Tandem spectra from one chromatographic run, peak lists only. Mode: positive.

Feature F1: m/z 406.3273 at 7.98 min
high	360.324 406.327
mid	194.154 200.188 220.166 250.175 267.170 289.053 293.076 300.120 322.207 337.116 361.321 368.102 403.219 403.275 404.103 404.322

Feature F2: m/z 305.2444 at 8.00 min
high	305.243
mid	199.962 203.985 209.185 248.215 258.113 265.219 265.251 266.260 290.177 291.277 293.680 303.148 303.228

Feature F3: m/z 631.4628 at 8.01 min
high	327.221 631.459
mid	169.963 323.236 327.138 328.229 362.908 412.185 495.356 497.342 500.432 509.340 588.471 591.013 628.418 628.937 629.443 629.521

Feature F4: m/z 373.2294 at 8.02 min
high	373.234
mid	167.072 217.206 301.215 303.367 310.161 327.224 328.291 338.308 345.174 360.051 370.347 371.267
low	307.227 370.389

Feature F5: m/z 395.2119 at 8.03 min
high	327.225 393.298
mid	125.020 289.188 326.994 327.195 328.226 388.897 392.335 393.221
low	174.140 328.078

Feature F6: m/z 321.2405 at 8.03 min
high	321.240
mid	125.096 206.179 209.194 222.058 247.246 250.169 265.247 283.262 290.764 291.178 293.019 319.164 319.227

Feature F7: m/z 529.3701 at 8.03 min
high	453.235 520.868 527.367 529.376
mid	85.958 123.114 226.954 237.226 243.174 305.238 369.230 372.219 395.199 407.214 463.205 492.203 526.315 527.224

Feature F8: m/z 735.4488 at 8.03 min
high	235.168 287.789 373.240 374.230 381.297 382.295 580.359 732.453 732.494 733.502 735.451
mid	599.214 697.500 712.428 712.752 714.751 732.956 733.383

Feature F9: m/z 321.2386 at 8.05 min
high	319.227 321.236
mid	153.129 183.168 185.183 209.156 213.182 247.241 248.180 265.248 278.213 289.804 299.882 319.142 319.167 319.256

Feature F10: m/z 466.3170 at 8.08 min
high	466.321
low	140.073 311.213 313.852 329.236 349.264 353.263 373.221 396.228 399.288 400.196 414.022 447.306 447.840 449.295 455.293 462.724 463.367

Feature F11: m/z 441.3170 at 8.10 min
high	235.000 319.305 328.244 441.316
mid	233.182 247.134 338.854 367.766 370.680 371.144 371.194 372.345 372.733 397.402 439.335

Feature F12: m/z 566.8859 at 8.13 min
high	142.936 158.964 192.143 226.945 257.034 258.095 294.931 299.194 362.935 399.256 430.922 499.254 521.082 537.324 546.458 563.307 564.352
mid	363.204

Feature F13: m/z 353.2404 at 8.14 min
high	353.243
mid	134.106 229.194 274.260 296.285 313.295 331.302 332.311 334.236
low	153.985 265.255 295.285 314.290 315.227 323.867 350.341 351.224 351.286

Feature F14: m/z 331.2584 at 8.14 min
high	101.062 242.213 252.814 289.162 312.292 321.357 329.244

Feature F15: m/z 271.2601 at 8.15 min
high	271.263
mid	101.064 109.105 135.110 145.967 158.972 204.953 226.176

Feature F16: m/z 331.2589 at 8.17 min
high	135.122 157.182 331.260
mid	106.882 176.986 233.094 233.191 235.244 268.261 282.064 289.147 295.278 329.230
low	127.020

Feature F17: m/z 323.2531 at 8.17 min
high	323.255
mid	185.891 261.260 263.242 264.131 316.328 321.161 321.214 321.253
low	308.309

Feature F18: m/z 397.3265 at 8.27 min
high	397.330
mid	148.102 156.186 299.266 329.242 330.256 331.407 350.378 381.309 392.675 395.329
low	335.219 392.959 393.247 393.780

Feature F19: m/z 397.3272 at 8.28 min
high	397.327
mid	113.114 126.129 174.997 185.015 315.228 327.213 329.197 329.234 330.234 353.211 354.274 395.230 395.298 395.333
low	327.044 393.164

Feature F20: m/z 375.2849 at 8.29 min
high	306.906 340.942 341.295 371.439 373.263 373.303

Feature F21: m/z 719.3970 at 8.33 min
high	599.440 719.397
mid	226.947 239.084 379.264 450.895 495.139 556.388 601.461 649.415 651.188 653.372 686.446 687.437 693.415 698.398 708.014 715.650

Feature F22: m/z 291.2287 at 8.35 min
high	251.026 291.231
mid	180.209 204.053 226.948 240.129 240.154 251.117 289.151
low	163.202

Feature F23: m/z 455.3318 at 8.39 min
high	158.959 385.238 455.331
mid	295.935 337.061 345.015 377.204 404.367 453.354

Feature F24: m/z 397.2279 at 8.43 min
high	167.073 329.246 395.211
mid	117.877 249.148 261.106 298.152 315.084 329.768 330.256 331.245 345.097 355.287 384.811 394.298 395.242 395.309 397.230

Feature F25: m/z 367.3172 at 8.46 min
high	367.321
mid	80.991 206.826 229.013 252.878 261.705 273.006 285.256 299.208 301.211 321.108 329.244 365.286

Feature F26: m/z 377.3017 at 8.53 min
high	330.162 377.299
mid	121.031 165.087 238.906 326.311 375.232 375.280
low	342.384

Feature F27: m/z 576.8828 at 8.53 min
high	576.886
mid	144.932 160.078 237.098 264.270 303.214 320.302 338.752 503.800 562.396 574.286 574.425

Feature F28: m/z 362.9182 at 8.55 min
high	158.965 226.949
mid	239.849 311.782 320.962 327.322 360.311 361.186 361.227 361.332

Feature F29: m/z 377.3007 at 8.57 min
high	377.300
mid	226.954 263.126 267.155 277.162 334.312 375.216 375.297
low	295.720

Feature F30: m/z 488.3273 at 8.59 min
high	488.331
mid	226.954 228.908 251.102 257.216 298.915 353.054 358.418 377.305 414.767 417.386 418.366 423.253 453.299 485.304 485.839 486.348 486.506

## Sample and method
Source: Homo sapiens
MS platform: maXis
Preparation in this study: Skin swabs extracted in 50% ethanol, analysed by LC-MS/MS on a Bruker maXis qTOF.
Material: facial skin swab
Time: day 10
Title: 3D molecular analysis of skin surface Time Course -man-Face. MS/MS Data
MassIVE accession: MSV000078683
